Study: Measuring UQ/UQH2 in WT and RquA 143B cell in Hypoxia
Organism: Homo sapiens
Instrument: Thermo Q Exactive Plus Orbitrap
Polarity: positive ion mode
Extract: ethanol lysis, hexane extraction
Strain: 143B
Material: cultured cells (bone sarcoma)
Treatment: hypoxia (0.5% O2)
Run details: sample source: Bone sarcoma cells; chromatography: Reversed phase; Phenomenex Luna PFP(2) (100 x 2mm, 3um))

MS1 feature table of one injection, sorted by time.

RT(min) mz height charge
1.38 755.564 4.6e4 -
1.38 784.043 4.0e4 -
1.38 760.958 3.7e4 -
1.38 892.687 4.6e4 -
1.38 861.516 6.1e4 -
1.39 843.717 4.8e4 -
1.39 846.525 4.2e4 -
1.39 789.050 3.7e4 -
1.39 616.636 7.8e4 -
1.39 851.680 6.0e4 -
1.39 863.661 4.1e4 -
1.40 704.528 1.6e5 -
1.40 842.680 8.1e4 -
1.40 845.531 4.1e4 -
1.41 630.623 1.6e5 1
1.41 601.522 5.7e4 -
1.41 634.645 3.6e4 -
1.41 664.455 1.3e5 1
1.41 647.458 8.7e4 -
1.42 672.527 1.8e5 1
1.42 664.542 3.7e4 -
1.42 679.514 7.0e4 -
1.42 640.638 3.4e4 -
1.42 761.480 1.6e5 -
1.42 830.560 6.1e4 -
1.42 905.602 5.3e4 -
1.42 872.705 4.6e4 -
1.42 760.958 4.4e4 -
1.43 888.545 4.9e4 -
1.43 861.493 7.4e4 -
1.43 868.676 4.6e4 -
1.43 846.663 4.9e4 -
1.43 863.642 4.3e4 -
1.43 804.679 3.7e4 -
1.43 704.524 1.5e5 -
1.43 705.600 1.4e5 -
1.43 765.583 5.3e4 -
1.43 843.716 4.3e4 -
1.43 852.497 3.5e4 -
1.44 885.556 3.9e4 -
1.44 704.546 1.6e5 -
1.44 842.688 9.0e4 -
1.44 843.736 6.7e4 -
1.44 846.672 4.9e4 -
1.45 804.671 4.1e4 -
1.45 618.421 4.1e4 1
1.45 629.529 6.8e4 1
1.45 886.530 3.5e4 -
1.46 863.662 6.5e4 -
1.46 791.650 4.3e4 -
1.46 734.301 4.8e4 -
1.46 636.499 4.8e4 -
1.47 930.637 4.9e4 -
1.47 765.571 6.3e4 -
1.48 829.689 7.1e4 -
1.48 741.536 4.5e4 -
1.48 846.658 4.7e4 -
1.48 761.217 4.7e4 -
1.48 852.502 4.3e4 -
1.48 830.557 3.8e4 -
1.48 850.509 3.4e4 -
1.48 629.532 7.1e4 -
1.48 843.737 6.5e4 -
1.48 804.679 3.8e4 -
1.48 794.065 3.5e4 -
1.49 885.545 3.9e4 -
1.49 761.480 1.6e5 -
1.49 863.646 5.1e4 -
1.49 761.878 4.9e4 -
1.49 841.716 1.1e5 -
1.50 846.529 4.3e4 -
1.50 890.650 5.5e4 1
1.51 861.514 4.3e4 -
1.51 886.624 4.8e4 -
1.51 760.958 4.0e4 -
1.52 905.595 5.3e4 1
1.52 890.656 7.4e4 -
1.52 842.711 7.3e4 -
1.52 654.557 3.5e4 -
1.53 888.569 4.5e4 -
1.54 849.664 7.2e4 -
1.54 765.572 5.9e4 -
1.54 861.491 5.5e4 -
1.54 863.643 4.8e4 -
1.54 635.544 3.5e4 -
1.54 791.642 5.8e4 -
1.54 846.519 3.6e4 -
1.54 847.647 5.0e4 -
1.54 804.677 4.4e4 -
1.55 647.457 1.3e5 1
1.55 846.658 6.2e4 -
1.55 902.562 3.7e4 -
1.56 780.054 4.2e4 -
1.56 628.534 1.8e5 -
1.56 861.513 4.7e4 -
1.56 868.675 4.6e4 -
1.56 852.683 1.4e5 -
1.56 740.530 9.0e4 -
1.56 856.579 4.3e4 -
1.56 888.567 4.2e4 1
1.57 846.646 7.7e4 -
1.57 830.558 4.3e4 -
1.57 750.633 1.3e5 -
1.57 866.671 9.4e4 -
1.57 849.661 7.7e4 -
1.57 854.697 4.6e4 -
1.57 761.480 1.5e5 -
1.57 965.143 5.0e4 -
1.58 664.533 6.8e4 -
1.58 846.656 6.5e4 -
1.58 657.238 4.0e4 -
1.58 620.438 3.6e4 -
1.58 843.715 4.6e4 -
1.58 804.670 4.4e4 -
1.58 863.655 4.3e4 -
1.59 876.548 4.5e4 -
1.59 890.663 3.6e4 -
1.59 731.575 1.4e5 -
1.60 761.481 1.6e5 -
1.60 850.670 1.3e5 1
1.60 842.696 9.4e4 -
1.60 829.690 8.2e4 -
1.60 786.302 4.2e4 -
1.60 965.649 3.8e4 -
1.60 654.557 3.8e4 -
1.60 850.496 3.7e4 -
1.60 889.566 3.6e4 -
1.60 852.513 4.2e4 -
1.60 830.690 3.6e4 -
1.61 964.644 4.7e4 -
1.61 890.676 3.9e4 -
1.62 647.457 1.7e5 1
1.62 680.485 7.1e4 1
1.62 861.516 3.4e4 -
1.63 741.539 3.5e4 -
1.63 606.552 4.5e4 -
1.64 791.638 5.3e4 -
1.64 731.564 1.2e5 -
1.64 942.629 5.3e4 -
1.65 846.661 4.3e4 -
1.65 943.633 4.1e4 -
1.66 943.134 5.4e4 -
1.66 765.563 5.1e4 -
1.66 760.958 3.7e4 -
1.67 686.539 9.9e4 1
1.68 849.660 6.4e4 -
1.68 664.538 5.6e4 -
1.68 902.565 3.5e4 -
1.68 892.680 4.1e4 -
1.68 781.053 3.5e4 -
1.68 920.593 5.8e4 -
1.68 888.563 5.0e4 1
1.68 856.580 3.7e4 -
1.68 921.619 3.5e4 -
1.69 921.121 6.7e4 -
1.69 751.551 5.2e4 -
1.69 920.615 3.8e4 -
1.69 868.681 3.5e4 -
1.70 664.534 5.1e4 -
1.70 842.688 7.4e4 -
1.70 746.385 4.3e4 -
1.71 765.579 4.7e4 -
1.71 841.713 9.1e4 -
1.71 791.624 5.9e4 -
1.71 860.624 3.8e4 -
1.72 664.530 5.9e4 -
1.72 905.593 5.5e4 -
1.72 751.534 6.4e4 -
1.72 731.559 9.7e4 -
1.73 616.630 3.5e4 -
1.73 863.644 5.4e4 -
1.74 741.537 3.4e4 -
1.74 765.559 4.9e4 -
1.75 898.600 7.8e4 1
1.76 854.568 6.0e4 -
1.76 877.582 4.7e4 -
1.76 860.505 3.7e4 -
1.77 733.564 1.7e5 -
1.77 642.515 1.1e5 1
1.77 899.103 9.1e4 -
1.77 882.598 3.4e4 -
1.77 843.736 6.1e4 -
1.77 846.654 5.2e4 -
1.77 613.617 7.0e4 -
1.77 842.683 7.1e4 -
1.77 765.576 4.7e4 -
1.78 605.543 1.7e5 1
1.78 863.639 8.1e4 -
1.78 740.537 7.7e4 -
1.78 625.518 7.4e4 -
1.78 664.446 3.6e4 -
1.78 842.697 7.9e4 -
1.78 601.520 5.0e4 -
1.78 700.579 5.8e4 -
1.78 728.548 4.7e4 -
1.78 888.572 3.6e4 -
1.78 716.551 3.4e4 -
1.79 906.597 4.8e4 -
1.79 862.640 1.5e5 -
1.80 682.566 4.8e4 1
1.80 889.581 4.2e4 -
1.80 855.573 4.2e4 -
1.80 846.647 5.9e4 -
1.81 738.542 5.9e4 -
1.81 842.683 5.9e4 -
1.81 905.595 5.5e4 -
1.81 888.551 4.5e4 -
1.81 885.550 3.7e4 -
1.81 850.669 7.3e4 -
1.81 877.575 7.1e4 -
1.81 902.568 3.6e4 1
1.82 876.574 1.1e5 2
1.82 850.524 6.9e4 -
1.82 842.690 6.6e4 -
1.82 830.550 4.4e4 -
1.82 786.367 3.7e4 -
1.83 888.567 3.5e4 -
1.83 765.579 5.0e4 -
1.84 694.558 5.0e4 -
1.84 989.820 4.7e4 1
1.84 751.551 4.1e4 -
1.85 863.653 4.9e4 -
1.85 841.717 7.3e4 -
1.85 740.529 6.6e4 -
1.85 863.647 5.7e4 -
1.85 855.571 6.9e4 -
1.86 633.640 8.1e4 -
1.86 645.545 5.7e4 -
1.86 731.558 9.2e4 -
1.86 746.386 4.8e4 -
1.86 830.691 4.0e4 -
1.86 842.685 8.1e4 -
1.87 664.543 8.6e4 -
1.87 846.660 4.7e4 -
1.87 855.078 1.0e5 -
1.87 854.563 1.4e5 -
1.87 604.528 1.1e5 -
1.87 861.515 4.6e4 -
1.88 861.492 4.8e4 -
1.88 634.645 3.8e4 -
1.88 616.631 3.8e4 -
1.88 863.640 4.3e4 -
1.88 804.682 4.2e4 -
1.88 665.531 4.0e4 -
1.88 877.568 3.6e4 -
1.89 851.675 5.9e4 -
1.89 728.543 3.8e4 -
1.89 630.625 1.6e5 1
1.89 741.539 3.5e4 -
1.90 746.385 4.1e4 -
1.90 861.492 5.4e4 -
1.90 765.582 6.7e4 -
1.90 846.654 4.3e4 -
1.90 886.533 3.6e4 -
1.90 632.636 1.7e5 -
1.91 842.693 7.3e4 -
1.91 828.545 3.8e4 -
1.91 843.717 3.7e4 -
1.91 731.561 9.6e4 -
1.91 846.669 5.7e4 -
1.91 863.660 5.1e4 -
1.92 833.061 1.1e5 -
1.92 828.532 4.0e4 -
1.92 694.568 5.2e4 -
1.94 846.652 4.0e4 -
1.94 731.576 8.7e4 -
1.94 846.524 3.6e4 -
1.94 843.736 5.2e4 -
1.94 751.537 4.9e4 -
1.95 888.562 3.5e4 -
1.95 647.457 1.1e5 -
1.95 680.484 4.5e4 1
1.96 789.045 6.5e4 -
1.96 854.560 5.1e4 -
1.96 731.566 7.5e4 -
1.96 631.624 5.7e4 -
1.96 620.437 3.6e4 -
1.97 630.631 8.4e4 -
1.97 856.573 4.3e4 -
1.97 905.596 5.5e4 -
1.97 830.562 5.0e4 -
1.97 751.551 4.2e4 -
1.97 860.491 1.0e5 -
1.97 849.678 5.5e4 -
1.97 872.705 3.6e4 -
1.97 805.559 3.6e4 -
1.97 850.517 3.5e4 -
1.98 863.663 5.2e4 -
1.98 851.683 5.9e4 -
1.98 733.567 1.8e5 -
1.98 765.575 7.5e4 -
1.98 751.537 5.7e4 -
1.98 794.069 4.5e4 -
1.98 795.066 4.3e4 1
1.98 882.599 4.3e4 -
1.98 606.554 4.2e4 -
1.99 888.534 5.9e4 -
1.99 788.052 5.1e4 -
1.99 846.526 4.7e4 -
1.99 876.551 4.5e4 -
1.99 802.066 4.0e4 -
1.99 863.510 3.8e4 -
1.99 772.074 3.4e4 -
1.99 811.043 1.5e5 -
1.99 738.542 6.2e4 -
1.99 852.505 4.0e4 -
1.99 841.717 9.8e4 -
1.99 664.530 6.7e4 -
1.99 846.675 6.0e4 -
1.99 851.672 5.9e4 -
1.99 888.551 5.5e4 -
1.99 694.565 5.3e4 -
1.99 606.553 4.9e4 -
1.99 845.536 4.4e4 -
1.99 804.553 3.9e4 -
1.99 760.063 3.6e4 -
1.99 785.069 3.5e4 -
1.99 842.676 8.8e4 -
1.99 856.567 3.6e4 -
2.00 741.541 3.4e4 -
2.00 844.533 7.6e4 -
2.00 828.534 6.5e4 -
2.01 790.055 3.8e4 -
2.01 793.062 3.7e4 -
2.01 902.563 4.2e4 1
2.01 610.592 6.3e4 -
2.01 630.624 5.9e4 -
2.01 751.550 5.0e4 -
2.01 830.558 6.6e4 -
2.01 782.061 3.5e4 -
2.02 731.576 1.0e5 -
2.02 772.069 4.1e4 -
2.02 885.549 4.1e4 -
2.02 877.546 3.6e4 -
2.02 653.551 8.4e4 -
2.02 861.517 5.4e4 -
2.02 776.055 3.9e4 -
2.02 856.570 3.6e4 -
2.02 789.022 1.2e5 -
2.02 664.544 8.0e4 -
2.02 780.053 6.0e4 -
2.02 728.547 5.4e4 -
2.02 889.564 4.9e4 -
2.02 886.531 4.6e4 -
2.02 615.458 4.6e4 2
2.02 793.076 4.3e4 -
2.02 850.522 4.0e4 -
2.02 796.066 3.9e4 -
2.02 760.062 3.6e4 -
2.03 665.533 3.8e4 -
2.03 781.055 5.8e4 -
2.03 905.595 5.8e4 -
2.03 828.529 6.7e4 -
2.03 765.590 6.6e4 -
2.04 773.071 5.3e4 -
2.04 858.589 3.6e4 -
2.04 784.046 3.4e4 -
2.04 788.057 4.2e4 -
2.04 856.578 3.6e4 -
2.04 804.562 3.6e4 -
2.04 654.558 4.2e4 -
2.04 751.550 4.3e4 -
2.05 846.655 4.9e4 -
2.05 790.049 4.3e4 -
2.05 647.457 6.4e4 1
2.06 860.511 7.0e4 -
2.06 768.041 3.9e4 -
2.06 751.534 5.2e4 -
2.06 889.565 3.8e4 -
2.06 734.301 3.9e4 -
2.06 772.071 3.5e4 -
2.07 765.588 6.0e4 -
2.07 664.545 7.2e4 -
2.07 606.545 5.5e4 -
2.08 704.556 1.2e5 -
2.08 761.368 8.5e4 -
2.08 789.044 8.3e4 -
2.08 734.464 5.9e4 -
2.08 746.386 5.1e4 -
2.08 786.299 4.8e4 -
2.08 858.595 4.2e4 -
2.08 946.719 3.9e4 -
2.08 751.550 4.6e4 -
2.08 651.536 3.9e4 -
2.08 741.548 3.4e4 -
2.08 847.648 3.5e4 -
2.08 731.563 9.5e4 -
2.09 750.629 1.2e5 -
2.09 740.537 7.6e4 -
2.09 630.633 8.4e4 -
2.09 724.522 7.8e4 -
2.09 843.714 4.5e4 -
2.09 849.668 7.3e4 -
2.09 868.674 5.2e4 1
2.09 888.559 4.9e4 -
2.09 738.549 4.9e4 1
2.09 658.574 5.4e4 -
2.09 676.629 3.9e4 -
2.09 828.530 6.3e4 -
2.10 681.582 6.7e4 1
